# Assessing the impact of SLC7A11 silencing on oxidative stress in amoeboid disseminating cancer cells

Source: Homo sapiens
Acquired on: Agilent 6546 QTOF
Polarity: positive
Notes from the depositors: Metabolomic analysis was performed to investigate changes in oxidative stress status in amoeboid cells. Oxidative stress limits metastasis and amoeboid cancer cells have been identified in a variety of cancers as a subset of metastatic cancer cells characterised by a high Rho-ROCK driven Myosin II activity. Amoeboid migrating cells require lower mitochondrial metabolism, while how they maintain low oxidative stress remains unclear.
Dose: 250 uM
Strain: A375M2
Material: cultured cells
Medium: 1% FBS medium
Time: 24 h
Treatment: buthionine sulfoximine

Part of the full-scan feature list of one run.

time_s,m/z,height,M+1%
12,567.366,2.6e4,-
12,686.434,9.0e3,-
12,733.538,5.5e3,-
13,565.424,7.9e3,-
13,441.295,6.4e3,-
13,971.694,5.7e3,-
14,226.950,1.8e4,-
14,432.278,1.6e4,-
14,217.103,9.9e3,-
14,237.220,7.5e3,-
14,327.199,7.2e3,-
15,350.890,1.7e4,-
15,560.467,1.6e4,-
15,261.129,1.6e4,-
15,220.933,1.4e4,-
15,101.107,1.3e4,-
15,104.106,1.2e4,-
15,520.329,1.0e4,-
15,418.877,8.7e3,-
15,116.088,7.1e3,-
15,334.913,6.5e3,-
15,164.127,5.8e3,-
15,465.316,5.6e3,-
15,475.321,5.5e3,-
15,118.085,5.3e3,-
16,453.315,1.8e4,28
16,271.211,1.3e4,-
16,480.848,7.5e3,-
16,667.951,5.6e3,-
16,464.869,5.2e3,-
17,344.873,2.5e4,-
17,282.903,1.9e4,-
17,474.830,1.4e4,-
17,328.896,1.4e4,28
17,458.854,1.2e4,-
17,300.335,1.1e4,-
17,266.926,9.4e3,-
17,182.961,8.5e3,-
17,493.013,8.3e3,-
17,396.883,7.8e3,-
